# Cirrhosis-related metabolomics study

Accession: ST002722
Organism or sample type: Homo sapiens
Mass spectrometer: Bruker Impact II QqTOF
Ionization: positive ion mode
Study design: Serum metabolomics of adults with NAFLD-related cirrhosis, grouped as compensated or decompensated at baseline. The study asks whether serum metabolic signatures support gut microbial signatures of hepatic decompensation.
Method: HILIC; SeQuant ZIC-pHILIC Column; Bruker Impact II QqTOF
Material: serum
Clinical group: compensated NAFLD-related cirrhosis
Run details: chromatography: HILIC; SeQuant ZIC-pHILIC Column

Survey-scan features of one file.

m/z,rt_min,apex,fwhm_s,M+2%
715.497,2.98,1.5e3,56,-
698.295,2.98,1.4e3,74,-
850.348,2.98,1.3e3,32,-
707.298,2.98,1.3e3,101,-
689.885,2.98,1.3e3,83,-
678.278,2.98,1.2e3,20,-
692.689,2.98,1.2e3,80,-
695.893,2.98,1.1e3,35,-
675.079,2.98,1.1e3,26,-
690.088,2.98,8.7e2,21,-
701.892,2.98,8.6e2,23,-
684.083,2.98,8.5e2,21,-
736.341,3.03,2.4e3,32,-
721.708,3.03,2.0e3,119,-
756.737,3.03,1.5e3,68,-
715.707,3.03,1.4e3,77,-
719.005,3.03,1.3e3,38,-
683.885,3.03,1.2e3,50,-
706.897,3.03,1.1e3,50,-
681.279,3.03,1.1e3,32,-
649.260,3.03,9.8e2,29,-
757.333,3.03,9.4e2,23,-
721.316,3.03,8.2e2,35,-
712.905,3.08,1.4e3,98,-
713.103,3.08,1.4e3,109,-
349.203,3.08,1.4e3,24,-
669.470,3.08,1.3e3,77,-
410.328,3.08,1.3e3,26,-
701.696,3.08,1.2e3,20,-
676.469,3.08,9.4e2,32,-
358.208,3.08,8.5e2,15,-
198.149,3.13,1.7e3,12,-
681.472,3.13,1.2e3,26,-
356.229,3.13,1.1e3,26,-
842.590,3.13,1.0e3,44,-
518.335,3.13,9.7e2,29,-
868.359,3.13,8.7e2,47,-
465.286,3.18,1.7e3,23,-
549.294,3.18,1.3e3,53,-
788.804,3.18,1.1e3,20,-
786.154,3.18,8.6e2,18,-
132.102,3.23,1.5e3,92,-
213.111,3.23,1.4e3,20,-
778.528,3.23,1.2e3,24,-
207.091,3.23,1.1e3,35,-
711.497,3.23,1.0e3,24,-
842.841,3.23,9.6e2,21,-
231.122,3.27,2.2e3,23,-
873.468,3.27,1.2e3,33,-
853.571,3.27,1.1e3,12,-
872.109,3.27,1.0e3,27,-
806.317,3.27,9.8e2,30,-
495.290,3.32,1.3e3,29,-
835.833,3.32,1.1e3,62,-
736.118,3.32,1.1e3,59,-
315.135,3.37,2.1e3,38,-
786.550,3.37,1.2e3,29,-
855.577,3.37,1.2e3,18,-
777.789,3.37,1.2e3,44,-
828.828,3.37,1.2e3,56,-
745.723,3.37,1.1e3,15,-
875.614,3.37,1.1e3,27,-
763.282,3.37,9.7e2,33,-
125.108,3.42,2.3e3,15,-
143.118,3.42,1.9e3,15,-
719.496,3.42,1.7e3,30,-
750.365,3.42,1.5e3,18,-
788.797,3.42,1.0e3,24,-
887.118,3.42,9.4e2,24,-
890.121,3.42,8.8e2,24,-
782.040,3.42,8.6e2,18,-
821.824,3.42,8.1e2,21,-
665.288,3.47,1.8e3,21,-
861.352,3.47,1.1e3,59,-
858.101,3.47,1.0e3,30,-
883.367,3.47,1.0e3,33,-
814.319,3.47,9.2e2,32,-
678.279,3.47,8.6e2,44,-
178.088,3.52,2.2e3,15,-
533.327,3.52,1.5e3,71,-
825.324,3.52,1.2e3,18,-
839.580,3.52,1.2e3,18,-
765.353,3.52,1.2e3,21,-
666.272,3.52,1.1e3,44,-
832.331,3.52,1.1e3,36,-
839.833,3.52,9.6e2,33,-
739.713,3.52,9.3e2,21,-
683.877,3.52,8.4e2,27,-
817.965,3.52,7.6e2,18,-
736.331,3.57,1.7e3,21,-
894.125,3.57,1.3e3,33,-
785.044,3.57,1.3e3,44,-
727.713,3.62,2.0e3,95,-
122.097,3.62,1.4e3,107,-
890.622,3.62,1.1e3,42,-
763.336,3.62,1.1e3,44,-
740.117,3.62,9.8e2,18,-
698.694,3.67,1.3e3,86,-
864.856,3.67,1.3e3,44,-
782.753,3.67,1.2e3,54,-
738.921,3.67,1.2e3,51,-
872.609,3.67,1.0e3,21,-
901.629,3.67,9.7e2,30,-
886.870,3.67,9.6e2,36,-
897.881,3.67,8.3e2,18,-
131.118,3.72,2.0e3,122,-
750.928,3.72,1.8e3,74,-
710.299,3.72,1.7e3,77,-
774.145,3.72,1.5e3,69,-
870.475,3.72,1.3e3,27,-
744.520,3.72,1.2e3,30,-
824.823,3.72,1.1e3,24,-
742.123,3.77,1.8e3,98,-
724.711,3.77,1.4e3,116,-
721.337,3.77,1.4e3,21,-
710.100,3.77,1.3e3,45,-
883.117,3.77,1.1e3,50,-
710.698,3.77,1.1e3,56,-
695.496,3.77,1.0e3,36,-
685.147,3.77,9.3e2,21,-
693.088,3.77,8.4e2,39,-
748.125,3.82,2.0e3,83,-
722.108,3.82,1.7e3,110,-
721.908,3.82,1.6e3,98,-
744.926,3.82,1.4e3,104,-
876.360,3.82,1.2e3,30,-
701.895,3.82,1.0e3,18,-
898.125,3.82,9.3e2,27,-
739.320,3.87,2.1e3,104,-
753.930,3.87,2.1e3,71,-
783.149,3.87,2.1e3,51,-
459.251,3.87,2.0e3,60,-
745.124,3.87,1.9e3,95,-
736.716,3.87,1.8e3,98,-
747.927,3.87,1.7e3,104,-
713.499,3.87,1.7e3,98,-
725.505,3.87,1.7e3,48,-
342.213,3.87,1.6e3,21,-
725.109,3.87,1.5e3,101,-
817.974,3.87,1.5e3,42,-
701.690,3.87,1.4e3,65,-
686.884,3.87,1.4e3,36,-
715.905,3.87,1.3e3,89,-
695.690,3.87,1.3e3,33,-
835.786,3.87,1.2e3,36,-
453.282,3.87,1.1e3,18,-
887.373,3.87,9.4e2,33,-
794.362,3.87,8.4e2,30,-
220.155,3.92,2.4e3,12,-
716.501,3.92,2.4e3,54,-
393.241,3.92,2.4e3,33,-
185.117,3.92,2.3e3,12,-
476.278,3.92,2.0e3,57,-
757.329,3.92,1.8e3,60,-
713.301,3.92,1.8e3,65,-
785.951,3.92,1.7e3,95,-
779.950,3.92,1.5e3,83,-
750.729,3.92,1.4e3,80,-
747.726,3.92,1.3e3,74,-
697.325,3.92,1.2e3,21,-
663.464,3.92,1.2e3,36,-
817.820,3.92,1.1e3,62,-
760.026,3.92,1.1e3,62,-
875.610,3.92,1.0e3,21,-
887.118,3.92,1.0e3,27,-
696.490,3.92,9.7e2,18,-
760.131,3.97,2.2e3,63,-
417.241,3.97,2.0e3,45,-
742.721,3.97,1.8e3,63,-
733.318,3.97,1.6e3,92,-
776.948,3.97,1.5e3,30,-
739.123,3.97,1.4e3,104,-
832.579,4.02,2.3e3,74,-
170.117,4.02,2.0e3,21,-
739.918,4.02,1.9e3,66,-
692.488,4.02,1.8e3,98,-
844.587,4.02,1.7e3,51,-
809.169,4.02,1.2e3,66,-
678.474,4.02,1.2e3,56,-
880.111,4.02,1.2e3,33,-
419.255,4.02,1.2e3,53,-
155.107,4.02,1.1e3,18,-
934.652,4.02,1.1e3,21,-
791.362,4.02,1.1e3,21,-
217.107,4.07,2.4e3,30,-
771.540,4.07,2.3e3,69,-
771.740,4.07,2.1e3,54,-
754.128,4.07,2.0e3,89,-
786.151,4.07,1.9e3,57,-
777.147,4.07,1.8e3,57,-
188.128,4.07,1.7e3,12,-
815.768,4.07,1.6e3,71,-
716.303,4.07,1.6e3,98,-
191.164,4.07,1.5e3,86,-
719.307,4.07,1.5e3,54,-
692.320,4.07,1.4e3,57,-
804.356,4.07,1.4e3,27,-
833.381,4.07,1.4e3,54,-
718.998,4.07,1.3e3,27,-
780.942,4.07,1.3e3,51,-
